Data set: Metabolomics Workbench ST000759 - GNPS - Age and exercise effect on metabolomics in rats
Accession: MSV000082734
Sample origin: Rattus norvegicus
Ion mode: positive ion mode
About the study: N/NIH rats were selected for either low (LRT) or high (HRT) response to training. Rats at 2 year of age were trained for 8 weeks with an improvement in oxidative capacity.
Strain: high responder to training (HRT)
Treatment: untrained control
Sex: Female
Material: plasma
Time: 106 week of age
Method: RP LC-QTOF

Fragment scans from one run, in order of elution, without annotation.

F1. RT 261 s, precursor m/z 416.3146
57.0734 182
88.1134 6919
100.1140 212
107.0510 671
111.0449 184
119.0862 438
120.0904 216
129.0534 282
135.0802 3542
147.1175 319
163.1089 251
173.1349 192
180.9911 196
191.1431 2178
193.1218 1652
235.8952 235
247.2042 1147
249.1856 933
255.1943 349
287.1633 2546
299.1603 492
303.1480 292
304.1524 305
311.9351 451
319.2816 182
333.1508 253
343.2273 4216
355.9521 220
356.1023 193
381.3182 214
381.3418 385
398.3085 437
399.2583 875
399.3380 1647
399.3590 306
416.3126 10000

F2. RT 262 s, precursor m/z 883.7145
117.0914 328
175.1324 682
233.1735 608
291.2166 393
349.2570 334
407.2985 229
465.3374 128
599.4332 10000
866.6860 3381
883.7143 9014

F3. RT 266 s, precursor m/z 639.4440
219.1732 1295
223.0486 180
224.0500 361
279.1088 108
301.1367 107
302.0831 233
302.1320 159
361.3171 184
453.1120 303
454.1140 372
494.2646 167
509.1775 309
510.1828 564
510.2008 103
535.2871 813
565.2414 153
566.2491 1015
577.1863 181
579.2649 129
579.3190 116
598.4099 807
620.3421 247
621.3031 187
621.4494 134
622.3115 10000
622.3950 174
622.4344 241
639.4409 834

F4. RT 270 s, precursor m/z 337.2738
59.0630 1971
59.0686 1315
84.0835 5488
95.0877 1667
100.0751 856
151.0556 3152
152.0421 4745
153.0673 6348
166.0947 3306
211.1515 2484
216.9529 6297
236.1414 3942
254.1465 5453
254.1675 6134
279.0884 10000
303.3117 5957
319.1971 7639
320.3076 4591

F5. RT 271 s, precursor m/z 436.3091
57.0724 191
71.0871 210
98.9786 248
113.1312 288
125.0603 162
149.0234 6726
153.0580 185
167.0334 1261
222.1613 132
261.1478 519
279.1597 1117
292.2280 182
295.1823 157
310.2115 208
324.2263 202
353.1782 133
366.2616 215
372.2552 205
374.2737 1009
376.2877 10000
380.2878 150
391.2834 7876
394.2933 223
418.3500 205
419.1675 513
419.1853 133
419.3092 351

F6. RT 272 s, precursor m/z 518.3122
88.1099 115
100.1137 874
125.0010 137
180.9792 1611
184.0793 388
305.1309 286
360.3250 5288
361.1947 583
417.1568 1277
417.2521 334
430.3297 594
457.9717 175
458.2945 2078
458.3750 263
473.3129 267
473.3311 401
500.4163 366
518.3129 10000

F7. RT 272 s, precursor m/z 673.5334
124.9986 157
184.0734 3391
335.1261 450
336.1177 193
336.1325 258
613.3010 87
673.5303 10000

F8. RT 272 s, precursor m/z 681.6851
343.3510 157
344.3499 10000
453.1230 147
509.1880 300
565.2554 298
621.3112 1675
681.6796 4021

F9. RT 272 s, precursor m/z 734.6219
114.0617 135
155.0313 157
173.0421 518
184.0721 194
285.1734 948
327.0837 114
391.2862 625
396.2822 293
397.2928 10000
609.2617 260
621.2894 157
621.3181 656
671.4815 164
734.6244 4971

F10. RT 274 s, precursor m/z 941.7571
117.0913 256
175.1328 545
233.1754 542
291.2179 371
349.2595 271
407.2992 285
465.3444 211
523.3792 133
657.4768 8682
924.7307 2883
941.7582 10000

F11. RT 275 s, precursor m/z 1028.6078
335.1788 121
391.2803 211
509.1831 468
565.2444 764
621.3076 10000
638.3342 3892
1028.6042 1882

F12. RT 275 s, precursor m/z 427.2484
88.1141 289
164.9862 1061
179.0014 2065
194.9954 102
247.0627 864
261.0794 424
262.9905 109
263.0590 195
323.0321 162
329.1414 272
337.8630 55
409.3590 61
427.2508 10000

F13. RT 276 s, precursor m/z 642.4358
105.0699 271
119.0855 1736
224.0543 157
239.2391 769
274.2123 146
279.1173 136
281.1180 148
282.1212 164
357.2664 249
367.2816 196
369.2345 152
385.2953 2113
456.1273 191
456.1498 114
457.1263 174
467.3789 312
487.3387 1621
491.3415 341
505.3496 3499
512.1955 790
513.1936 746
513.2125 232
519.3331 106
568.2499 624
569.2619 839
607.4927 115
607.5151 121
621.3132 116
624.3306 250
625.3209 8281
625.4057 10000
625.4998 157
642.4347 7822

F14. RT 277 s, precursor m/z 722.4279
60.0835 81
100.1129 118
101.1118 82
102.1290 3438
509.1836 127
565.2468 97
621.3083 1533
623.3146 74
720.1203 97
722.4254 10000

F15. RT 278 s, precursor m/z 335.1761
57.0713 273
128.0629 218
128.9493 109
131.0816 110
143.0894 115
148.9864 59
149.0235 1525
159.0798 699
193.0428 335
197.1364 338
205.0384 172
205.0843 276
213.1264 211
213.1622 914
215.1450 1307
223.0511 684
223.0947 360
228.1360 146
231.1786 73
241.1534 224
243.1738 1846
252.1316 77
269.1949 237
271.2042 2603
276.1740 160
277.1347 241
277.1471 241
279.1145 1519
281.1315 444
281.1390 81
283.1546 243
335.1788 10000

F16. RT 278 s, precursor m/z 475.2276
57.0732 128
147.0206 629
147.1158 247
148.0239 443
148.1202 345
149.0251 300
149.1211 127
159.0846 120
160.0242 181
165.0290 253
166.0352 109
210.9931 259
211.9922 200
223.0576 142
229.0058 406
231.0109 123
305.0353 215
306.0366 305
307.0419 309
335.1698 170
361.0922 136
362.0931 567
362.2121 161
363.0982 743
363.1176 118
363.1965 403
377.0869 205
389.1487 125
415.1415 420
415.2892 108
417.1590 812
418.1623 2903
419.1644 10000
419.2246 108
433.1491 264
475.2283 7002

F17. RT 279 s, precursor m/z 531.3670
59.0652 8900
119.0927 2366
147.0204 3285
321.0236 971
321.0374 2913
377.0912 10000
411.1892 2199
433.1457 3947
433.1696 2257
471.2338 2352
489.2141 7193
514.3824 1229

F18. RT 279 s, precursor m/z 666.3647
223.0518 141
271.2069 163
279.1142 145
335.1767 224
433.1528 223
453.1228 273
509.1841 1193
565.2460 927
621.3091 10000
666.3666 9302

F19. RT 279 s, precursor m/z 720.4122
83.0873 86
100.1131 1089
509.1775 59
565.2487 56
621.3086 1085
718.1191 77
720.4124 10000

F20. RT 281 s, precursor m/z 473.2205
57.0719 113
117.0096 166
147.0205 1020
147.1174 349
159.0206 143
165.0319 370
210.9918 298
225.0672 115
229.0022 370
305.0335 432
361.0963 992
361.1916 349
387.1436 104
413.2621 172
417.1582 10000
473.2193 5850

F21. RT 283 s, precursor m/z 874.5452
313.2726 591
597.4851 10000
857.5143 1812
874.5412 1970

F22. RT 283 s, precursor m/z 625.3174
223.0500 365
224.0533 162
225.0557 361
227.0662 81
241.0601 126
271.2004 119
272.2040 104
272.2131 82
275.2227 105
279.1165 419
280.1148 158
281.1237 204
297.1242 163
299.1188 140
335.1655 124
335.1830 212
336.1815 149
337.1796 276
338.1789 83
397.0601 224
400.0775 126
435.1459 141
453.1177 144
453.1339 189
455.1229 135
456.1326 275
457.1382 325
509.1842 2617
511.1998 428
512.1985 928
513.1965 1368
563.4405 86
565.2456 6245
568.2502 515
569.2584 1256
625.3171 10000

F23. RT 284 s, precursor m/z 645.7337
133.0881 874
177.1117 756
271.2108 1403
453.1235 4003
459.2771 1319
460.2844 2540
509.1864 6474
565.2375 1528
565.2572 2783
585.4475 802
621.3055 10000
627.3105 712

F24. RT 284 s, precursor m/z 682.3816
215.1443 104
223.0527 290
224.0564 140
271.2061 250
272.2097 271
279.1154 341
280.1182 281
335.1774 434
336.1815 484
453.1227 431
454.1265 606
509.1858 1157
510.1889 2605
565.2471 762
566.2508 2705
621.3101 1868
622.3124 10000
682.3721 482

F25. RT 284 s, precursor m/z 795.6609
59.0513 129
117.0917 388
175.1332 919
184.0755 191
233.1754 555
251.1782 109
291.2176 415
349.2673 124
407.2946 115
483.3523 10000
735.2523 370
778.6392 3328
795.6623 6250

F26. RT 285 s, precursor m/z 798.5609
149.0236 92
178.1212 208
184.0737 2253
391.2865 619
485.3508 98
486.3720 179
496.3360 110
644.2953 168
738.2427 257
770.5269 108
780.5482 7915
798.5610 10000

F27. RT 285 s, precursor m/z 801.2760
97.0763 107
180.1523 132
181.1392 70
184.0729 156
621.3074 125
622.3104 79
643.2900 6909
659.2681 77
681.2620 79
741.2377 210
741.3103 96
783.5622 424
783.5881 70
784.5328 188
801.2754 10000

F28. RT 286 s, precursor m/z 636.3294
265.1032 374
297.1237 170
337.1555 1405
429.3681 1564
430.3739 1803
453.1266 1001
465.2396 212
507.1525 591
509.1743 444
509.1899 568
522.9442 300
563.2191 674
565.2473 520
601.4459 402
619.2919 10000
621.2822 245
621.3087 1921
621.3297 218

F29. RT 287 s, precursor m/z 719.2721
58.0700 67
97.0777 52
99.0926 299
184.0723 1127
325.0926 70
367.0895 59
367.1075 131
447.3258 60
465.3431 786
603.1917 129
659.2690 263
675.1121 55
701.5565 204
716.9832 57
719.2741 10000

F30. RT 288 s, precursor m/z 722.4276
60.0837 65
100.1129 108
101.1121 80
102.1288 3132
509.1839 98
565.2468 73
621.3070 1465
623.3210 70
720.1185 90
722.4258 10000

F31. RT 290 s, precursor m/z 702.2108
73.0482 96
147.0640 115
184.0729 1094
207.0316 323
221.0859 109
223.0640 1142
266.9987 974
281.0500 1340
297.0820 671
312.3213 74
315.0923 249
324.9832 63
341.0189 2306
355.0695 4666
371.1004 4365
429.0886 3472
445.1206 3152
463.1313 166
503.1118 149
519.1357 224
641.2842 53
642.2779 604
643.2945 1147
644.2953 3845
651.1513 188
667.1729 1313
685.1765 55
685.2264 92
702.2122 10000

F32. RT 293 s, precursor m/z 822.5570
184.0729 1306
639.4986 95
763.4763 96
804.5518 4177
822.5595 10000

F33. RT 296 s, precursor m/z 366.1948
84.0845 257
88.1133 3616
102.1350 201
197.1302 124
201.0439 936
201.0539 125
223.1103 165
238.1652 136
256.2663 177
274.2281 146
279.0931 10000
282.1852 446
283.1650 186
284.2991 149
324.1655 119
348.1965 165
348.2215 124
349.2956 248
366.1974 2229

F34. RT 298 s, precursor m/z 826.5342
184.0729 941
391.2814 200
419.3124 132
436.3398 209
549.4849 8271
808.5798 249
809.5121 1142
826.5341 10000

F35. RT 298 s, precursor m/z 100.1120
53.0409 467
55.0579 10000
58.0665 197
58.0718 194
81.0713 172
83.0882 7192
83.1173 116
100.1143 9312

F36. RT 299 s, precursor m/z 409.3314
57.0734 202
71.0880 285
72.0885 185
88.1103 149
113.1346 443
149.0229 9526
150.0273 4998
151.0746 158
165.0835 178
167.0331 1459
168.0367 725
173.0951 104
177.0892 104
181.0843 160
187.1111 108
195.1007 277
261.1452 160
261.1840 160
262.1595 385
275.1977 395
279.1552 584
279.1736 149
279.2018 132
280.1621 1609
348.9030 148
348.9908 148
350.3387 186
391.2828 412
392.2864 10000
409.3308 1312

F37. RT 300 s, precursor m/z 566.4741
88.1125 895
133.0649 183
165.0935 916
381.1217 206
399.2901 1002
425.4002 1998
437.1884 2223
493.2471 2469
493.2616 1272
507.4260 475
510.1914 477
548.5066 371
549.2853 724
549.3184 10000

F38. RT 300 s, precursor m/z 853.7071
59.0535 135
117.0901 475
175.1324 1029
184.0740 114
185.0691 115
233.1753 778
251.1849 145
291.2140 536
349.2567 454
367.2680 121
407.2929 255
413.2674 271
463.3666 272
541.3951 9893
575.5060 587
576.5065 2922
835.6003 264
836.5267 325
836.5491 244
836.6573 928
836.6827 2766
853.7030 10000

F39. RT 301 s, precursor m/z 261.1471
98.9779 10000
99.0085 2179
118.0684 1784
121.0686 603
140.0018 5182
141.0087 7804
141.0411 3577
149.0261 9024
201.0140 4659
201.0997 1553
244.1198 2566

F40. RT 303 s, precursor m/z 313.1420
59.0563 122
65.0418 257
91.0555 8281
121.0275 437
149.0229 10000
205.0862 2152
221.1720 158
226.1577 319
239.0706 533
253.1478 253
296.1932 1094
313.1459 5566
